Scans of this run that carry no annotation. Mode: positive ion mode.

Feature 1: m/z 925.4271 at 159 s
[225.124, 73];[240.098, 125];[258.109, 95];[288.119, 327];[298.103, 99];[315.130, 110]
[354.166, 96];[482.225, 169];[539.246, 1000];[540.249, 135]

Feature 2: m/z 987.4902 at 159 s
[177.076, 88];[226.119, 238];[283.140, 85];[370.173, 132];[436.220, 95];[517.240, 109]
[535.251, 1000];[536.254, 97];[760.363, 667];[761.367, 92]

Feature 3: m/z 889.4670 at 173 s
[183.149, 564];[199.108, 216];[211.144, 481];[227.103, 1000];[281.150, 198];[282.181, 523]
[326.171, 794];[365.219, 377];[383.229, 560];[507.245, 868]

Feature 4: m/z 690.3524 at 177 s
[129.102, 48];[229.155, 44];[462.232, 200];[490.188, 123];[572.193, 128];[575.317, 653]
[576.319, 94];[577.259, 191];[673.270, 49];[690.344, 1000]

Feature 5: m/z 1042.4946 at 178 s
[283.140, 445];[284.139, 254];[341.161, 115];[368.229, 189];[396.224, 169];[428.193, 119]
[630.252, 156];[647.279, 1000];[648.282, 164];[1042.496, 134]

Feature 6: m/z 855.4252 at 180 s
[116.071, 31];[126.055, 47];[195.113, 79];[213.123, 400];[310.176, 276];[311.179, 20]
[350.135, 45];[407.229, 1000];[408.232, 98];[447.187, 58]

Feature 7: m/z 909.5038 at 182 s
[226.119, 1000];[230.114, 203];[339.203, 550];[450.235, 159];[468.245, 926];[553.335, 210]
[567.314, 211];[581.329, 731];[652.403, 230];[680.398, 401]

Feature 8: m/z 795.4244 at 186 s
[155.081, 345];[229.155, 881];[268.165, 375];[300.119, 635];[316.187, 456];[434.240, 294]
[510.255, 292];[528.266, 1000];[567.277, 292];[795.425, 717]

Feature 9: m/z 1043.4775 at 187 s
[256.145, 198];[283.140, 209];[284.124, 162];[284.140, 561];[396.224, 218];[398.167, 593]
[428.193, 144];[483.257, 136];[511.252, 522];[533.236, 1000]

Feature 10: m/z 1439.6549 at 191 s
[284.140, 25];[397.185, 24];[440.228, 26];[512.211, 146];[533.238, 46];[722.740, 24]
[1174.300, 23];[1199.580, 25];[1421.636, 22];[1439.655, 1000]

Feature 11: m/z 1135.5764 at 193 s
[209.944, 19];[283.141, 27];[512.210, 146];[794.346, 22];[795.345, 22];[879.426, 23]
[907.427, 45];[937.020, 20];[1022.491, 30];[1135.574, 1000]

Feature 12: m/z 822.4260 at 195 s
[199.108, 148];[227.103, 1000];[244.129, 64];[284.161, 142];[295.165, 233];[312.192, 86]
[340.187, 641];[341.190, 70];[521.261, 412];[522.264, 92]

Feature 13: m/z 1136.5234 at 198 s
[284.124, 636];[369.213, 275];[397.208, 754];[468.281, 120];[496.277, 395];[610.319, 143]
[625.319, 159];[825.435, 1000];[826.437, 185];[923.412, 214]

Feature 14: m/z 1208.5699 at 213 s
[283.141, 35];[440.226, 15];[512.210, 158];[794.346, 31];[879.429, 22];[890.402, 19]
[907.433, 21];[1022.487, 52];[1190.558, 18];[1208.570, 1000]

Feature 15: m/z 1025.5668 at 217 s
[245.113, 89];[342.181, 178];[455.265, 219];[472.292, 92];[583.324, 642];[584.327, 96]
[682.393, 177];[781.461, 276];[827.430, 1000];[828.433, 208]

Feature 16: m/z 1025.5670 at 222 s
[245.114, 93];[342.181, 159];[455.266, 228];[472.292, 76];[583.324, 608];[584.328, 85]
[682.393, 174];[781.461, 285];[827.430, 1000];[828.434, 210]

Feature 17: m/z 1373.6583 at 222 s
[167.082, 65];[212.103, 375];[229.155, 1000];[440.250, 443];[516.209, 111];[534.220, 340]
[647.303, 73];[821.330, 95];[916.406, 112];[934.413, 111]

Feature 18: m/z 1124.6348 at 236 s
[342.181, 206];[344.181, 152];[454.230, 107];[455.265, 255];[472.292, 122];[583.324, 804]
[682.392, 255];[781.461, 347];[926.498, 1000];[927.501, 216]

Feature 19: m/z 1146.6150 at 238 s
[238.071, 17];[274.093, 20];[360.193, 45];[437.174, 17];[742.060, 18];[918.405, 17]
[948.479, 20];[964.213, 21];[1047.547, 122];[1146.617, 1000]

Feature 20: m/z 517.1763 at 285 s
[114.037, 32];[131.086, 49];[159.059, 83];[159.081, 210];[183.042, 44];[184.097, 42]
[243.116, 99];[261.127, 178];[419.200, 1000];[420.203, 149]

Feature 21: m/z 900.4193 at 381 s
[109.028, 33];[127.039, 22];[173.021, 172];[261.037, 299];[335.074, 1000];[336.077, 44]
[369.263, 78];[387.274, 26]

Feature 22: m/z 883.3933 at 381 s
[109.028, 62];[127.039, 35];[155.010, 22];[163.060, 39];[173.021, 302];[261.037, 513]
[299.258, 24];[335.074, 1000];[336.077, 49];[369.264, 84]

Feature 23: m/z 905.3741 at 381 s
[176.992, 158];[203.052, 57];[265.008, 41];[357.056, 1000];[358.059, 47];[519.109, 183]
[589.320, 143];[590.324, 36];[743.323, 616];[744.326, 102]

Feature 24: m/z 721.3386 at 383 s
[109.029, 106];[127.039, 84];[145.050, 33];[155.010, 44];[163.060, 86];[173.021, 542]
[261.037, 871];[335.074, 1000];[336.077, 66];[369.264, 73]

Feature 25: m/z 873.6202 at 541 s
[315.156, 21];[441.298, 885];[442.301, 130];[455.313, 1000];[456.317, 107];[482.324, 31]
[496.339, 24]

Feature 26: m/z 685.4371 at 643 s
[123.042, 134];[137.057, 68];[181.083, 46];[226.952, 51];[267.121, 48];[628.758, 71]
[629.094, 85];[629.428, 63];[629.761, 54];[685.436, 1000]

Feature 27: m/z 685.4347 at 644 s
[123.042, 110];[137.057, 68];[181.084, 37];[195.099, 46];[226.951, 63];[253.104, 39]
[565.519, 35];[628.759, 44];[629.095, 63];[685.436, 1000]

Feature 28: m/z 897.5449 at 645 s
[226.952, 69];[268.980, 31];[286.990, 1000];[287.994, 37];[305.001, 41];[328.017, 36]
[437.204, 25];[599.257, 23];[762.503, 36];[897.544, 312]

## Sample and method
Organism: Streptomyces sp.
MS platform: Q Exactive
Medium: ISP-2 agar
Material: culture extract
Method: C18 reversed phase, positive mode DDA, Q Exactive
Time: 14 days
Extract: methanol
Study: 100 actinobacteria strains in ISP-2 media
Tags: Streptomyces, Natural Products, Actinobacteria
